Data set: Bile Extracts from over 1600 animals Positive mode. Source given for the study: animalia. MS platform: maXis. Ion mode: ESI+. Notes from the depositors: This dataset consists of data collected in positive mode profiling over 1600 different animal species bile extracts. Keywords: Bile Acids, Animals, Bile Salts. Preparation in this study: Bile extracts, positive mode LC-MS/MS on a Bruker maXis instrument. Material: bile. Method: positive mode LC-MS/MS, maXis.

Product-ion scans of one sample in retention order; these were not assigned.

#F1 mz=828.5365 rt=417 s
m/e INTENSITY
146.983 0.072
184.072 0.917
185.077 0.055
645.468 1.000
646.474 0.396
647.476 0.149
648.489 0.035
769.463 0.612
770.467 0.261
771.473 0.139
772.478 0.038
828.535 0.402

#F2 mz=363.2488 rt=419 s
m/e INTENSITY
125.002 0.053
184.072 0.065
185.077 0.045
209.117 0.168
222.018 0.043
251.054 0.039
279.156 0.082
361.263 0.082
363.248 1.000

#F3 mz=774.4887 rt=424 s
m/e INTENSITY
146.982 0.059
184.073 1.000
185.071 0.044
535.388 0.033
589.404 0.052
591.418 0.439
592.421 0.189
593.423 0.044
659.396 0.058
713.400 0.041
715.414 0.196
716.419 0.145
717.421 0.033
774.484 0.094

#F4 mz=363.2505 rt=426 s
m/e INTENSITY
184.076 0.519
203.145 0.125
209.114 0.193
217.113 0.122
361.369 0.152
363.252 1.000

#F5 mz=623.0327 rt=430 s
m/e INTENSITY
165.093 0.133
184.072 1.000
331.952 0.084
351.954 0.083
393.969 0.207
413.976 0.127
415.973 0.117
455.984 0.151
475.992 0.168
477.989 0.230
540.007 0.600
541.008 0.105
558.019 0.209
623.032 0.696

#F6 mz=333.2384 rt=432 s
m/e INTENSITY
149.029 0.041
167.994 0.038
184.072 0.045
275.228 0.047
281.093 0.034
331.224 0.104
333.238 1.000

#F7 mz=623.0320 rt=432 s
m/e INTENSITY
184.073 1.000
185.076 0.081
331.951 0.047
351.962 0.050
393.971 0.093
413.975 0.065
415.972 0.063
455.983 0.102
475.995 0.090
477.987 0.148
540.005 0.399
541.009 0.047
558.019 0.156
623.035 0.376

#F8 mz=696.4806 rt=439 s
m/e INTENSITY
146.981 0.068
184.073 1.000
185.075 0.060
517.384 0.309
641.375 0.134

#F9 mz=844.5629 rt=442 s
m/e INTENSITY
184.073 1.000
185.073 0.047
659.483 0.646
660.491 0.267
661.497 0.312
662.504 0.119
783.477 0.432
784.479 0.237
785.492 0.210
786.500 0.087
842.546 0.244
844.561 0.154

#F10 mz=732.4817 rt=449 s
m/e INTENSITY
146.980 0.196
184.073 1.000
185.078 0.065
547.395 0.757
548.398 0.361
549.409 0.400
550.419 0.130
671.391 0.420
672.393 0.163
673.313 0.049
673.402 0.235
674.404 0.081
730.459 0.116
732.472 0.075

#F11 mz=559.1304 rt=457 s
m/e INTENSITY
137.046 0.025
184.074 0.160
224.059 0.033
225.055 0.030
227.041 0.027
241.100 0.023
285.017 0.023
301.063 0.025
356.076 0.023
443.300 0.022
478.336 0.026
557.385 0.021
559.130 1.000

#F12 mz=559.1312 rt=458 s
m/e INTENSITY
184.075 0.346
185.074 0.082
209.116 0.045
225.046 0.059
225.076 0.047
287.005 0.077
299.063 0.088
341.304 0.053
389.153 0.049
559.126 1.000

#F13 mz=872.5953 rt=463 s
m/e INTENSITY
146.981 0.047
184.072 0.533
687.515 0.047
689.366 0.039
689.532 1.000
690.537 0.430
691.536 0.110
813.525 0.742
814.529 0.321
815.527 0.095
870.587 0.035
872.599 0.505

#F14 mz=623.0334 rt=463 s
m/e INTENSITY
179.070 0.236
184.074 0.302
331.949 0.145
393.971 0.251
413.975 0.180
415.972 0.185
445.367 0.462
446.372 0.176
455.988 0.197
475.996 0.289
477.990 0.482
540.006 0.897
558.018 0.364
623.028 1.000

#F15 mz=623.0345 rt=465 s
m/e INTENSITY
179.071 0.243
184.074 0.244
331.952 0.170
393.965 0.198
413.978 0.153
415.973 0.194
445.368 0.233
455.984 0.151
475.996 0.249
477.988 0.312
540.008 0.960
541.000 0.143
558.015 0.345
623.035 1.000

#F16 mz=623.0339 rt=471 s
m/e INTENSITY
289.939 0.087
331.952 0.093
351.958 0.151
393.970 0.250
413.976 0.167
415.967 0.113
455.988 0.183
457.975 0.076
475.994 0.198
477.988 0.358
540.006 0.864
540.997 0.104
558.021 0.285
623.029 1.000

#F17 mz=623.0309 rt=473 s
m/e INTENSITY
184.069 0.122
289.947 0.084
331.956 0.156
351.959 0.077
393.969 0.231
413.978 0.111
415.971 0.166
455.990 0.182
475.995 0.163
477.990 0.390
540.006 1.000
541.007 0.169
558.012 0.301
623.031 0.858

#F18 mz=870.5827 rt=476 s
m/e INTENSITY
146.982 0.045
184.073 0.310
687.517 1.000
688.519 0.455
689.528 0.253
690.538 0.074
811.508 0.777
812.516 0.361
813.518 0.225
814.523 0.077
870.584 0.437

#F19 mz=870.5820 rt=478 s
m/e INTENSITY
146.982 0.033
184.073 0.193
687.516 1.000
688.519 0.421
689.528 0.206
690.532 0.058
811.510 0.800
812.512 0.350
813.517 0.208
814.524 0.047
870.583 0.452

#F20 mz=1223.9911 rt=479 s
m/e INTENSITY
423.321 1.000
424.324 0.295
425.327 0.040
441.331 0.302
442.336 0.109
464.348 0.054
823.656 0.046

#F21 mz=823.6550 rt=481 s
m/e INTENSITY
184.073 1.000
185.077 0.087
423.322 0.505
424.324 0.163
441.334 0.165
442.331 0.039
464.350 0.038

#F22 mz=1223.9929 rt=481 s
m/e INTENSITY
184.071 0.041
423.322 1.000
424.322 0.335
425.327 0.063
441.331 0.355
442.336 0.091
464.318 0.043
464.348 0.062
823.646 0.035

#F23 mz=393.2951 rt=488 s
m/e INTENSITY
121.018 0.063
149.023 0.985
150.023 0.089
184.074 0.268
264.256 0.055
281.166 0.133
282.168 0.055
393.292 1.000

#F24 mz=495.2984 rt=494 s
m/e INTENSITY
124.996 0.024
125.077 0.023
135.000 0.021
184.073 0.104
184.882 0.035
185.052 0.021
238.151 0.024
268.297 0.030
302.250 0.022
378.278 0.021
495.297 1.000

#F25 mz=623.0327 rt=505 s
m/e INTENSITY
245.936 0.102
289.943 0.132
331.953 0.107
351.962 0.141
393.971 0.237
413.975 0.197
415.975 0.162
455.984 0.209
475.992 0.317
477.992 0.479
540.000 0.970
541.008 0.154
558.012 0.310
623.027 1.000

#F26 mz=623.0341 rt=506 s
m/e INTENSITY
287.949 0.104
289.938 0.098
331.952 0.155
351.957 0.123
393.971 0.207
413.976 0.177
415.966 0.171
455.980 0.157
475.993 0.267
477.987 0.375
540.002 1.000
541.020 0.133
558.011 0.267
623.032 0.818

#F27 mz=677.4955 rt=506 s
m/e INTENSITY
184.073 0.280
185.078 0.044
200.958 0.058
209.113 0.094
221.117 0.083
235.103 0.037
235.132 0.118
261.150 0.062
265.140 0.082
295.133 0.060
333.232 0.056
365.227 0.049
675.504 0.051
677.494 1.000

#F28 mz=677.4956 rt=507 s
m/e INTENSITY
184.074 0.262
188.070 0.029
200.948 0.055
209.090 0.031
221.119 0.095
235.124 0.084
243.091 0.030
261.140 0.024
265.143 0.048
295.149 0.079
333.239 0.031
365.226 0.056
675.499 0.026
677.491 1.000

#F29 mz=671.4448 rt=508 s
m/e INTENSITY
107.052 0.072
184.073 0.269
209.119 0.140
229.139 0.070
270.949 0.061
331.217 0.060
333.236 0.088
365.210 0.061
571.350 0.065
573.364 0.069
655.464 0.067
668.456 0.072
669.465 0.077
671.452 1.000

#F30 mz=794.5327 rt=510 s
m/e INTENSITY
146.981 0.080
184.073 1.000
185.077 0.080
611.465 0.653
612.468 0.227
613.474 0.144
614.475 0.039
615.497 0.114
735.459 0.357
736.460 0.139
737.470 0.073
739.470 0.059
794.528 0.095

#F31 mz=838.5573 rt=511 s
m/e INTENSITY
146.980 0.093
184.074 1.000
185.074 0.063
655.484 0.491
656.496 0.231
657.503 0.288
658.511 0.080
779.403 0.043
779.485 0.344
780.485 0.103
781.500 0.209
782.510 0.060
838.562 0.157

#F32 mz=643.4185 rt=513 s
m/e INTENSITY
179.089 0.030
213.042 0.038
214.045 0.048
215.050 0.059
253.291 0.031
321.224 0.044
333.191 0.031
346.267 0.038
452.297 0.096
452.364 0.532
453.366 0.287
454.348 0.042
493.383 0.041
643.418 1.000

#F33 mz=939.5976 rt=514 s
m/e INTENSITY
184.070 0.026
305.979 0.027
306.981 0.009
616.513 0.008
661.401 0.010
735.455 0.012
739.496 0.023
794.555 0.007
798.544 0.012
799.476 0.008
820.575 0.007
838.534 0.007
937.590 0.042
939.596 1.000

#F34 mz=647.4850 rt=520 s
m/e INTENSITY
184.071 0.108
249.150 0.040
250.185 0.043
263.089 0.129
293.182 0.042
313.268 0.065
335.152 0.062
335.179 0.081
335.219 0.249
391.243 0.100
644.493 0.055
644.546 0.041
645.463 0.053
647.486 1.000

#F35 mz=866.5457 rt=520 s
m/e INTENSITY
184.073 1.000
185.075 0.090
611.461 0.067
615.492 0.180
616.503 0.138
617.512 0.044
687.519 0.064
735.453 0.047
739.401 0.063
739.489 0.311
740.473 0.093
740.499 0.088
798.558 0.250
799.559 0.147

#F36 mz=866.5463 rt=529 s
m/e INTENSITY
146.979 0.153
184.074 1.000
185.076 0.131
615.496 0.294
616.501 0.172
687.508 0.152
737.457 0.110
739.437 0.146
739.493 0.212
740.480 0.146
740.507 0.153
798.545 0.294
799.549 0.143
811.523 0.141

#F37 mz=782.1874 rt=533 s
m/e INTENSITY
146.980 0.105
184.073 0.497
185.076 0.059
186.073 0.027
216.915 0.029
226.953 0.023
577.527 0.034
599.489 0.059
600.488 0.030
639.499 0.045
723.498 0.033
724.477 0.022
780.488 0.021
782.188 1.000

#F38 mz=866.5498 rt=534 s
m/e INTENSITY
184.073 1.000
185.070 0.112
226.953 0.107
270.981 0.083
613.487 0.083
615.495 0.254
616.481 0.094
687.512 0.109
739.491 0.228
740.492 0.128
796.536 0.132
798.543 0.315
799.569 0.174
800.575 0.105

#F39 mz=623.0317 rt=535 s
m/e INTENSITY
289.941 0.120
331.949 0.184
351.958 0.101
393.960 0.209
413.978 0.252
415.975 0.188
416.966 0.105
455.985 0.266
475.991 0.301
477.989 0.331
540.008 1.000
541.010 0.120
558.014 0.392
623.035 0.759

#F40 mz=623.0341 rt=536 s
m/e INTENSITY
289.942 0.137
331.952 0.161
351.963 0.117
393.972 0.253
395.972 0.094
413.977 0.147
415.976 0.122
455.986 0.222
475.992 0.192
477.986 0.475
540.006 1.000
541.004 0.097
558.005 0.373
623.033 0.830

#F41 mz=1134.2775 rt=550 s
m/e INTENSITY
167.058 0.030
184.067 0.065
221.088 0.042
259.175 0.078
260.184 0.035
294.942 0.034
299.059 0.084
355.050 0.039
415.039 0.042
491.048 0.028
650.440 0.030
700.471 0.028
796.552 0.028
1134.280 1.000

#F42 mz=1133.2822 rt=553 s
m/e INTENSITY
184.075 0.086
216.922 0.141
226.940 0.086
239.073 0.081
240.092 0.127
355.029 0.090
355.064 0.160
369.100 0.083
429.083 0.173
431.086 0.087
796.547 0.129
798.514 0.082
799.582 0.085
1133.272 1.000

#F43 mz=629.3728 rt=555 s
m/e INTENSITY
135.004 0.042
158.959 0.080
226.955 0.099
313.272 0.060
317.210 0.050
319.223 0.391
320.222 0.056
347.212 0.077
373.238 0.060
375.250 0.225
376.249 0.103
581.288 0.046
627.494 0.069
629.374 1.000

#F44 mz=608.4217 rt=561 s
m/e INTENSITY
158.962 0.093
200.952 0.373
226.955 0.093
239.081 0.041
270.976 0.042
299.216 0.041
331.224 0.044
362.017 0.043
457.239 0.061
544.170 0.047
569.369 0.196
570.394 0.066
605.502 0.048
608.419 1.000

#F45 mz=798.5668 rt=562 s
m/e INTENSITY
184.070 0.293
198.087 0.211
226.951 0.364
459.244 0.349
612.475 0.191
613.476 0.833
614.476 0.225
615.498 1.000
737.479 0.407
738.475 0.241
739.482 0.402
740.496 0.216
796.548 0.176
798.557 0.237

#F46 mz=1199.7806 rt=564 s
m/e INTENSITY
416.162 0.013
677.344 0.013
1197.768 0.034
1199.779 1.000

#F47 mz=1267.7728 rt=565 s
m/e INTENSITY
1199.576 0.088
1199.785 1.000
1200.553 0.043
1200.625 0.082
1200.787 0.849
1201.603 0.059
1201.708 0.053
1201.795 0.328
1202.777 0.074
1202.843 0.044
1203.772 0.063

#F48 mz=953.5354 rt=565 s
m/e INTENSITY
149.059 0.138
163.113 0.385
164.116 0.161
415.119 0.104
415.175 0.203
471.228 0.126
563.225 1.000
564.233 0.395
619.299 0.297
620.300 0.199
675.361 0.481
676.357 0.212
731.418 0.285
732.412 0.160

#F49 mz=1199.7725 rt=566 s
m/e INTENSITY
226.958 0.018
729.313 0.018
787.472 0.022
922.571 0.016
1197.708 0.017
1199.775 1.000

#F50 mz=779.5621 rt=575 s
m/e INTENSITY
107.967 0.037
145.050 0.035
146.980 0.122
158.964 0.059
184.074 1.000
185.079 0.054
200.951 0.091
216.924 0.074
226.936 0.085
303.891 0.036
336.920 0.035
523.307 0.101
777.548 0.034
779.563 0.247

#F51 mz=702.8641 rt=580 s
m/e INTENSITY
158.963 0.291
200.954 0.071
226.891 0.071
226.950 1.000
227.941 0.069
294.936 0.082
362.915 0.090
645.375 0.069

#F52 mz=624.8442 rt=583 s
m/e INTENSITY
158.968 0.103
200.952 0.045
216.923 0.181
218.920 0.076
226.948 0.246
415.968 0.047
475.989 0.040
477.994 0.075
540.008 0.135
558.016 0.115
621.911 0.054
622.027 1.000
622.522 0.038
623.030 0.169

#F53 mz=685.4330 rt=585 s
m/e INTENSITY
685.433 1.000

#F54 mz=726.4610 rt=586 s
m/e INTENSITY
685.433 1.000
686.436 0.443
687.440 0.103

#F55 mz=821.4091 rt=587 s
m/e INTENSITY
184.070 0.037
685.433 1.000
686.439 0.469
687.434 0.103

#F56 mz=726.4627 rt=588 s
m/e INTENSITY
685.433 1.000
686.436 0.459
687.440 0.106

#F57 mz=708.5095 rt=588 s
m/e INTENSITY
200.950 0.108
439.199 0.361
440.215 0.083
495.152 0.078
495.261 1.000
496.263 0.425
551.329 0.991
552.331 0.480
553.329 0.146
607.313 0.089
607.388 0.810
608.394 0.384
663.456 0.521
664.456 0.372

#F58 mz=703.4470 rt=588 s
m/e INTENSITY
134.999 0.091
158.963 0.310
226.894 0.081
226.950 1.000
294.935 0.085
362.924 0.114
430.904 0.089
495.242 0.066
495.273 0.060
551.299 0.070
551.334 0.094
607.380 0.078
663.458 0.076
701.402 0.116

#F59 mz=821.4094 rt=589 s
m/e INTENSITY
184.071 0.061
216.923 0.046
226.948 0.109
463.214 0.031
685.345 0.089
685.435 1.000
686.440 0.330
687.438 0.114
688.438 0.034
726.463 0.035

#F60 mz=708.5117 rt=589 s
m/e INTENSITY
158.964 0.076
200.950 0.128
439.197 0.240
495.263 1.000
496.264 0.362
551.251 0.101
551.327 0.766
552.332 0.319
607.304 0.142
607.389 0.569
608.399 0.169
609.390 0.109
663.460 0.300
664.436 0.192
